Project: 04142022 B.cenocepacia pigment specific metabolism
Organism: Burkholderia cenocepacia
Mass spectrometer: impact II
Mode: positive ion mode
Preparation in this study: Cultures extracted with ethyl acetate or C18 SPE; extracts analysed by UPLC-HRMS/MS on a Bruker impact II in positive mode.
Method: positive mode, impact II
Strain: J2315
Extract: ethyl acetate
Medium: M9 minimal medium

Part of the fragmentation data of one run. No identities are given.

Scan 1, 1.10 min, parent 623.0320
125.991 10
289.945 16
290.927 13
291.940 14
331.955 24
333.950 11
351.959 16
353.956 13
373.962 12
393.971 42
413.977 21
415.972 19
455.987 28
475.993 31
477.991 39
540.006 78
558.016 28
623.032 100

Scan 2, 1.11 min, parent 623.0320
269.935 12
287.948 11
289.945 20
291.938 11
331.954 33
351.963 16
353.956 14
393.970 47
413.978 21
415.972 21
455.987 25
457.983 11
475.993 30
477.990 41
540.008 75
541.011 11
558.021 28
623.030 100

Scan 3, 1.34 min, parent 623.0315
125.993 12
269.935 9
289.943 15
290.929 11
329.956 10
331.954 24
351.959 17
373.968 10
393.971 45
413.977 23
415.973 23
455.988 23
475.995 30
477.989 38
540.006 71
541.010 10
558.017 25
623.031 100

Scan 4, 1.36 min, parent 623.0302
125.992 11
269.938 14
287.946 10
289.943 18
290.928 8
291.940 7
331.954 23
333.951 8
351.959 17
393.971 33
413.976 25
415.973 19
455.986 22
475.993 26
477.988 42
540.007 65
558.018 25
623.032 100

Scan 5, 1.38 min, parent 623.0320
125.991 13
269.937 14
289.943 14
290.926 10
331.954 23
351.962 14
353.958 12
393.971 37
413.978 19
415.973 20
455.990 23
457.984 8
475.994 23
477.989 36
540.007 66
541.008 9
558.017 28
623.032 100

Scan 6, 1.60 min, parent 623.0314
125.991 11
269.936 9
289.943 16
290.926 12
331.954 29
333.950 10
351.960 14
393.971 45
413.977 26
415.971 19
455.988 28
457.981 10
475.995 33
477.990 42
540.007 74
541.010 10
558.017 27
623.031 100

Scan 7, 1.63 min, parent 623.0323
125.991 12
269.936 15
287.949 13
289.943 13
290.928 9
291.941 9
331.953 22
351.959 18
393.972 31
413.978 22
415.974 18
455.987 26
475.995 25
477.990 33
540.007 64
541.013 9
558.018 24
623.032 100

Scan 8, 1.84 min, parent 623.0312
125.991 14
269.938 19
287.949 10
289.942 20
290.926 11
291.938 13
329.957 10
331.955 27
351.961 17
393.972 42
413.978 30
415.973 23
455.988 24
475.994 27
477.990 46
540.006 83
558.016 31
623.033 100

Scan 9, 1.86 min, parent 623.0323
125.992 12
269.936 12
287.948 10
289.945 13
291.939 10
331.953 27
351.960 20
353.957 11
393.971 36
395.968 9
413.975 22
415.972 20
455.988 25
475.993 33
477.990 39
540.007 75
558.017 28
623.032 100

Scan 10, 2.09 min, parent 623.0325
125.992 13
269.938 13
287.949 9
289.942 15
291.938 10
331.955 25
351.960 16
393.971 40
413.977 25
415.973 17
455.987 30
457.984 9
475.994 25
477.990 44
540.006 70
541.010 9
558.018 31
623.031 100

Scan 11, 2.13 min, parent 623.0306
125.991 9
274.934 8
287.948 9
289.943 17
291.940 10
329.958 9
331.953 22
351.961 18
353.959 8
393.970 36
413.977 26
415.974 15
455.988 25
475.995 24
477.990 37
540.005 72
558.018 25
623.032 100

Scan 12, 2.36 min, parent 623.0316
125.992 15
269.936 13
287.947 11
289.943 18
291.938 12
331.953 22
333.950 11
351.959 20
353.958 15
393.970 39
413.977 27
415.974 20
455.987 27
475.993 30
477.988 38
540.006 73
558.016 28
623.031 100

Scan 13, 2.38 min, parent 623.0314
125.991 12
269.938 10
274.933 10
289.945 14
290.928 10
291.941 9
331.954 25
351.960 19
353.958 10
393.972 41
413.976 24
415.971 15
455.987 30
475.994 31
477.989 42
540.006 82
558.016 40
623.031 100

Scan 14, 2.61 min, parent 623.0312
269.937 15
289.943 15
290.930 11
291.939 11
311.950 9
331.953 26
333.948 11
351.960 18
353.955 10
393.971 39
413.976 22
415.974 17
455.988 22
475.991 25
477.990 40
540.006 71
558.016 35
623.030 100

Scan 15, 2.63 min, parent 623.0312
125.993 10
269.939 11
289.943 13
331.954 26
351.959 14
353.957 8
373.965 11
393.972 34
395.969 8
413.977 18
415.973 17
455.988 22
475.993 24
477.991 34
540.006 65
541.008 8
558.018 26
623.032 100

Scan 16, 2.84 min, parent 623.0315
125.991 14
269.937 12
289.943 20
291.940 11
311.946 10
331.954 23
333.948 13
351.960 17
393.969 35
413.976 19
415.971 20
455.988 26
475.994 29
477.988 40
540.007 72
541.007 14
558.018 31
623.033 100

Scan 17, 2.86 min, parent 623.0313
125.992 12
269.935 11
289.942 15
290.928 12
311.946 12
331.954 30
351.960 16
353.954 12
393.970 45
395.967 10
413.976 24
415.971 25
455.988 26
475.994 32
477.989 35
540.005 72
558.015 26
623.032 100

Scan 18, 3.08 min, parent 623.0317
125.991 10
269.938 10
289.943 15
290.929 10
331.955 18
351.960 15
353.957 10
393.971 32
413.976 20
415.972 14
455.990 23
457.986 8
475.995 25
477.991 30
540.006 65
541.010 10
558.017 20
623.033 100

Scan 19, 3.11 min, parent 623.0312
125.992 12
267.942 11
269.935 16
289.944 15
291.936 10
331.955 19
351.961 17
393.972 39
413.975 21
415.972 17
455.989 28
457.983 11
475.995 31
477.990 41
540.007 72
541.010 10
558.017 27
623.033 100

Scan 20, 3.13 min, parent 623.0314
269.939 10
289.944 19
290.928 13
329.958 10
331.954 25
351.962 16
353.955 12
393.971 44
413.979 23
415.972 19
455.987 25
457.984 11
475.995 28
477.988 39
540.006 70
541.007 13
558.018 22
623.031 100

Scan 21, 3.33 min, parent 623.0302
125.992 13
269.936 8
289.943 13
290.931 11
331.954 21
333.950 8
351.959 19
353.957 8
373.964 8
393.971 35
413.978 17
415.975 19
455.989 18
475.993 24
477.989 31
540.006 66
558.017 20
623.032 100

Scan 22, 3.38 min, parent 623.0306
125.992 13
269.937 14
289.942 18
331.953 32
333.947 9
351.959 16
393.972 35
413.977 19
415.974 18
455.986 21
475.994 29
477.992 38
540.007 73
541.008 9
558.016 32
623.032 100

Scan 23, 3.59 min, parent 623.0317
125.991 10
269.938 9
289.942 12
291.936 9
331.955 15
393.971 31
413.976 19
415.973 14
455.988 27
475.994 19
477.990 34
540.006 66
558.017 24
623.031 100

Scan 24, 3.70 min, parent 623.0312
125.992 18
267.940 9
269.936 13
289.943 13
290.927 10
291.938 13
331.953 21
351.960 14
353.954 8
393.972 30
413.977 21
415.972 19
455.987 22
475.993 25
477.989 32
540.005 69
558.016 25
623.031 100

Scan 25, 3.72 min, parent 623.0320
125.991 11
269.938 16
289.944 12
290.926 9
331.954 23
351.961 12
353.955 12
393.971 31
413.978 18
415.973 15
455.987 17
457.984 10
475.994 26
477.989 35
540.006 69
541.008 10
558.017 25
623.032 100

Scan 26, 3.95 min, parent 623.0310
125.991 13
269.937 11
289.941 19
331.954 21
351.960 19
353.957 12
393.971 38
413.977 22
415.976 20
455.987 25
475.992 24
477.992 45
540.006 78
558.016 24
623.032 100

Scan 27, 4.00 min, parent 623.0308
125.992 8
289.944 16
290.927 11
311.947 11
331.956 19
351.960 16
373.963 9
393.973 34
413.977 20
415.971 18
455.987 24
475.995 26
477.988 26
540.006 72
541.009 10
558.017 31
623.031 100

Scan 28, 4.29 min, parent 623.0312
125.992 9
269.938 11
289.944 12
290.929 10
291.941 11
331.954 21
351.961 16
353.956 12
393.972 34
413.977 23
415.972 14
455.987 23
475.993 26
477.988 34
540.006 69
558.018 27
623.031 100

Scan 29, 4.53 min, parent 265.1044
135.041 5
153.053 13
265.105 100

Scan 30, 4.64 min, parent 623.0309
125.991 10
269.937 13
289.943 19
290.928 15
291.939 12
311.948 11
331.955 28
351.960 15
393.971 34
413.977 19
415.974 20
455.988 28
475.995 24
477.988 32
540.006 75
558.016 27
623.030 100

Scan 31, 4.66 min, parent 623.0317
125.992 12
269.935 11
289.943 13
290.927 14
329.957 12
331.953 24
351.959 14
353.955 11
393.970 32
413.980 22
415.973 19
455.989 26
475.993 26
477.989 40
540.005 68
541.006 12
558.018 20
623.031 100

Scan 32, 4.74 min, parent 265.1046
134.046 7
135.042 5
153.052 6
165.022 6
182.049 30
265.105 100

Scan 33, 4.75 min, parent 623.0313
125.992 10
269.937 12
289.943 13
331.954 22
351.962 15
393.970 34
413.978 24
415.973 19
455.986 25
475.993 31
477.987 36
540.005 77
558.018 30
623.031 100

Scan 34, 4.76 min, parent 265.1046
134.046 13
135.041 5
153.053 9
165.023 3
182.050 29
230.080 4
265.105 100

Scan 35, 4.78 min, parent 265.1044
134.046 7
135.042 4
153.053 6
182.049 19
230.081 3
265.104 100

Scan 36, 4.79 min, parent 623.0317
125.992 12
269.937 14
289.942 23
290.927 12
331.954 26
351.963 18
393.970 41
413.976 23
415.972 20
455.988 24
475.995 24
477.990 36
540.007 83
558.018 27
623.033 100

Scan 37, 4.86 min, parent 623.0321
269.937 12
289.942 20
331.953 31
351.959 14
393.970 34
413.978 27
415.972 18
455.988 35
475.993 30
477.989 41
540.008 79
558.014 22
623.032 100

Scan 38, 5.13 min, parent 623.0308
125.992 10
269.937 11
289.946 14
290.928 12
311.947 11
329.956 9
331.953 21
333.950 9
393.970 32
413.979 20
415.973 17
455.988 21
457.982 10
475.996 29
477.989 36
540.006 68
558.017 20
623.032 100

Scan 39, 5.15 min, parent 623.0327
125.992 16
269.937 15
289.943 16
331.953 26
351.962 15
353.957 17
393.970 39
413.977 21
415.972 17
455.987 34
475.995 27
477.988 41
540.006 91
558.017 27
623.031 100

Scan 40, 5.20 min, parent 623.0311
125.992 17
289.943 11
331.953 28
393.972 35
413.976 25
415.975 20
455.990 27
475.995 23
477.989 40
540.007 82
558.019 32
623.033 100

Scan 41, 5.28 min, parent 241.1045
129.070 4
131.075 4
172.085 7
174.092 23
198.066 5
241.104 100

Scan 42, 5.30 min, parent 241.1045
91.055 3
129.071 5
172.086 7
174.091 28
198.067 7
241.105 100

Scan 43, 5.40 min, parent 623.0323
125.992 10
269.938 12
289.946 15
331.955 18
351.958 18
393.970 33
413.978 20
415.972 16
455.987 23
475.993 25
477.989 35
540.006 65
558.017 25
623.032 100

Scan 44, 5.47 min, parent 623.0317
269.936 20
289.944 19
331.955 29
351.958 16
393.970 34
413.977 26
415.974 22
455.985 27
475.992 30
477.990 36
540.006 78
558.020 32
623.031 100

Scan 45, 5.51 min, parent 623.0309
125.991 17
186.963 11
269.935 16
289.944 16
331.954 27
351.961 21
393.971 36
413.978 27
415.974 22
455.986 18
457.983 12
475.995 34
477.990 37
540.007 71
541.008 16
558.017 30
623.032 100

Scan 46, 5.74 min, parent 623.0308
125.992 12
269.936 15
287.948 11
289.944 15
291.938 11
311.948 12
331.954 21
351.962 13
393.969 27
413.976 29
415.974 17
455.990 22
475.993 40
477.990 36
540.005 68
558.016 29
623.032 100

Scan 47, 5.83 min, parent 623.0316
125.991 17
269.935 10
289.943 20
331.957 21
351.957 14
393.971 32
413.977 21
415.974 21
455.984 29
475.996 28
477.989 42
540.007 73
558.018 28
623.031 100

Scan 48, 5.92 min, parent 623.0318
125.992 14
289.943 17
290.929 12
291.940 14
331.955 22
393.971 39
413.979 26
415.973 15
455.989 30
475.995 29
477.989 43
540.007 69
558.017 24
623.032 100

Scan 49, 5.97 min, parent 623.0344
125.992 17
269.938 12
289.943 20
291.940 12
331.956 20
351.959 21
393.970 45
413.977 23
415.977 19
455.988 21
475.996 33
477.991 52
540.005 75
558.017 31
623.032 100

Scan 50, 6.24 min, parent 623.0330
125.991 11
269.938 14
289.943 14
331.953 22
351.959 18
353.957 11
393.972 32
413.977 19
415.972 14
455.986 23
475.994 25
477.990 32
540.005 61
558.019 20
623.032 100

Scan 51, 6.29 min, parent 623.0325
125.992 11
269.935 11
289.944 16
331.954 24
351.962 16
393.971 41
413.980 24
415.974 20
455.988 18
475.996 28
477.992 32
540.007 71
558.017 24
623.032 100

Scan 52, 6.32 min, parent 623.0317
125.990 10
269.938 12
289.944 19
291.940 11
331.956 20
333.950 11
351.959 18
353.956 11
393.971 34
413.977 21
415.973 19
455.986 20
475.996 30
477.991 41
540.006 76
558.021 24
623.031 100

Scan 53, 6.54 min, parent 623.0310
125.992 9
287.948 10
289.944 11
290.928 13
291.936 9
331.956 17
333.950 10
351.959 15
393.972 30
413.979 22
415.974 19
455.987 21
475.993 31
477.990 36
540.005 68
558.015 21
623.031 100

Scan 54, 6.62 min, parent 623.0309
125.991 9
289.944 23
331.954 20
351.957 12
353.958 12
393.970 42
413.979 22
415.972 13
455.988 31
475.992 26
477.989 39
540.007 80
558.018 29
623.032 100

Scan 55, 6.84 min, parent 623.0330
289.943 16
311.947 12
331.954 28
333.948 9
351.961 20
393.972 36
413.977 24
415.972 17
455.986 21
457.981 11
475.994 30
477.989 33
540.004 73
558.015 27
623.031 100

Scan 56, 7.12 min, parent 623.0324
125.992 11
269.939 17
289.943 13
290.927 16
331.955 28
351.961 21
353.953 10
393.971 30
413.979 25
415.975 18
455.988 25
475.992 28
477.989 34
540.006 71
558.016 30
623.030 100

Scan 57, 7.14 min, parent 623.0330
125.993 10
289.942 16
291.939 11
331.954 21
351.961 16
393.971 39
413.978 26
415.973 21
455.988 19
475.992 19
477.989 39
540.006 77
558.016 31
623.032 100

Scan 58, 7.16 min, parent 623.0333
125.992 11
269.938 14
274.934 11
289.945 18
290.926 11
291.938 10
329.958 11
331.955 24
351.959 19
393.971 33
413.978 24
415.971 25
455.986 24
475.994 28
477.991 41
540.008 80
558.017 25
623.032 100

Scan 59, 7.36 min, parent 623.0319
269.939 14
289.944 19
331.954 31
333.951 15
351.962 21
393.971 49
413.978 28
415.974 21
455.987 32
475.993 39
477.988 38
540.008 87
558.016 30
623.031 100

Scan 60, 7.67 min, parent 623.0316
289.941 16
331.955 21
393.970 29
413.978 24
415.972 15
455.988 26
475.995 19
477.991 28
540.006 66
558.017 25
623.031 100
